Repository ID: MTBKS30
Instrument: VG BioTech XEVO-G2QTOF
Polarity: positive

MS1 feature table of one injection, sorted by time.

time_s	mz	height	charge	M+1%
775	160.980	3.2e2	-	-
775	161.980	2.0e2	-	-
775	186.959	1.7e2	-	-
775	253.904	2.1e2	-	-
775	201.973	2.1e2	-	-
775	258.888	1.9e2	-	-
775	283.913	1.8e2	-	-
775	213.887	1.6e2	-	-
775	254.916	7.9e2	1	21
775	258.908	2.9e2	-	-
775	341.804	2.0e2	-	-
775	354.843	3.8e2	-	-
775	141.985	1.7e2	-	-
776	130.007	6.2e2	-	-
776	257.922	3.0e2	-	-
776	113.014	2.2e2	-	-
776	137.989	1.6e2	-	-
776	169.967	2.7e2	-	-
776	229.931	1.9e2	-	-
776	199.978	1.8e2	-	-
776	196.994	1.3e2	-	-
776	282.909	8.3e2	-	-
776	186.980	3.5e2	-	-
776	115.963	1.7e2	-	-
776	283.906	1.6e2	-	-
776	109.521	1.5e2	-	-
776	190.954	1.3e2	-	-
777	146.980	2.5e2	-	-
777	166.980	1.3e2	-	-
777	91.006	1.3e2	-	-
777	149.929	1.6e2	-	-
777	143.039	4.2e2	-	-
777	167.994	3.8e2	-	-
777	214.899	1.8e2	-	-
777	124.954	1.5e2	-	-
777	172.954	1.4e2	-	-
778	169.976	9.7e2	-	-
778	102.013	4.0e2	-	-
778	165.985	2.6e2	-	-
778	137.985	2.0e2	-	-
778	151.980	1.4e2	-	-
780	110.520	4.1e2	-	-
780	144.981	3.7e2	-	-
780	110.517	3.1e2	-	-
780	111.985	2.7e2	-	-
780	109.022	2.0e2	-	-
780	138.480	1.7e2	-	-
781	89.506	9.3e2	-	-
781	169.961	3.1e2	-	-
781	143.042	2.6e2	-	-
781	159.961	1.9e2	-	-
782	178.993	1.8e2	-	-
782	169.966	4.3e2	-	-
782	181.976	1.8e2	-	-
782	172.950	1.7e2	-	-
782	147.970	1.7e2	-	-
783	199.987	4.5e2	-	-
783	159.966	3.2e2	-	-
783	155.994	1.7e2	-	-
783	200.974	1.3e2	-	-
783	157.954	1.3e2	-	-
784	138.978	1.6e2	-	-
784	127.966	1.5e2	-	-
784	111.968	1.3e2	-	-
784	154.966	4.5e2	-	-
784	140.993	1.9e2	-	-
785	202.951	4.9e2	-	-
785	114.971	2.5e2	-	-
785	183.989	2.4e2	-	-
785	180.989	2.3e2	-	-
785	142.966	2.2e2	-	-
785	140.997	1.4e2	-	-
786	172.955	2.3e2	-	-
786	114.967	1.9e2	-	-
786	140.949	1.9e2	-	-
786	190.957	1.3e2	-	-
788	143.959	2.7e2	-	-
788	193.928	1.8e2	-	-
788	125.964	1.6e2	-	-
788	147.931	1.6e2	-	-
788	126.955	1.6e2	-	-
788	184.985	8.4e2	-	-
789	98.511	3.7e2	-	-
789	184.959	1.7e2	-	-
789	141.985	1.6e2	-	-
790	182.960	4.2e2	-	-
790	110.523	2.3e2	-	-
790	128.969	2.0e2	-	-
790	275.887	1.8e2	-	-
790	149.955	1.4e2	-	-
791	171.992	8.4e2	-	-
791	143.956	3.2e2	-	-
791	102.011	2.1e2	-	-
791	114.971	1.5e2	-	-
791	236.939	1.4e2	-	-
792	126.955	1.5e2	-	-
792	138.480	1.4e2	-	-
793	202.952	3.1e2	-	-
793	193.932	2.2e2	-	-
793	186.979	1.6e2	-	-
794	131.966	1.9e2	-	-
794	145.955	1.6e2	-	-
794	180.993	1.5e2	-	-
795	139.963	4.6e2	-	-
795	96.961	3.2e2	-	-
795	241.882	2.0e2	-	-
795	148.978	1.7e2	-	-
795	112.517	1.3e2	-	-
796	219.927	1.5e2	-	-
796	140.993	2.5e2	-	-
796	112.955	1.7e2	-	-
796	163.943	1.5e2	-	-
797	145.931	2.1e2	-	-
798	169.964	2.0e2	-	-
798	184.994	1.9e2	-	-
798	154.992	3.2e2	-	-
798	140.997	1.8e2	-	-
798	163.934	1.6e2	-	-
799	156.963	2.5e2	-	-
799	186.983	1.8e2	-	-
800	154.969	2.4e2	-	-
801	159.967	5.7e2	-	-
801	143.958	4.4e2	-	-
801	97.970	2.8e2	-	-
801	258.885	2.3e2	-	-
802	276.899	2.0e2	-	-
802	137.964	1.4e2	-	-
802	275.882	1.4e2	-	-
802	97.968	4.3e2	-	-
802	142.957	2.1e2	-	-
804	135.946	5.2e2	-	-
804	145.928	2.6e2	-	-
804	163.940	1.9e2	-	-
804	137.961	1.3e2	-	-
804	143.040	1.3e2	-	-
805	130.008	1.9e2	-	-
806	184.987	4.4e2	-	-
806	114.970	1.6e2	-	-
806	186.980	1.4e2	-	-
807	182.962	2.7e2	-	-
807	202.953	1.7e2	-	-
807	140.996	1.6e2	-	-
808	158.000	2.8e2	-	-
808	117.940	1.5e2	-	-
808	159.958	1.5e2	-	-
808	275.891	2.0e2	-	-
808	107.953	1.8e2	-	-
808	131.931	1.4e2	-	-
809	145.930	3.4e2	-	-
809	156.967	2.9e2	-	-
809	145.954	2.2e2	-	-
810	128.972	1.4e2	-	-
810	172.957	1.4e2	-	-
810	158.004	5.0e2	-	-
810	146.936	1.8e2	-	-
810	241.884	1.8e2	-	-
810	112.956	1.8e2	-	-
813	130.011	2.4e2	-	-
813	258.889	2.1e2	-	-
813	102.012	1.4e2	-	-
813	164.944	1.3e2	-	-
813	171.990	2.0e2	-	-
814	117.934	3.8e2	-	-
814	143.959	5.6e2	-	-
814	139.962	5.3e2	1	8
814	145.927	3.2e2	-	-
814	303.884	1.3e2	-	-
815	184.985	4.2e2	-	-
815	241.890	1.4e2	-	-
815	137.963	1.4e2	-	-
815	146.938	2.7e2	-	-
815	96.962	2.1e2	-	-
815	169.979	1.9e2	-	-
815	263.861	1.3e2	-	-
816	182.960	2.1e2	-	-
816	161.968	2.0e2	-	-
816	112.955	1.3e2	-	-
817	241.883	1.7e2	-	-
817	186.983	1.7e2	-	-
817	163.939	5.7e2	-	-
817	114.969	2.1e2	-	-
817	263.863	1.5e2	-	-
818	140.995	2.0e2	-	-
819	186.956	8.2e2	1	21
819	107.949	3.5e2	-	-
819	154.961	1.4e2	-	-
819	114.963	1.4e2	-	-
821	131.926	1.3e2	-	-
821	136.951	3.2e2	-	-
822	142.963	4.6e2	-	-
822	154.966	2.3e2	-	-
822	161.970	1.7e2	-	-
822	139.966	2.1e2	-	-
823	187.962	1.4e2	-	-
823	172.975	2.5e2	-	-
824	159.974	2.6e2	-	-
824	184.985	3.4e2	-	-
824	258.884	2.1e2	-	-
825	186.949	2.9e2	-	-
825	182.960	2.8e2	-	-
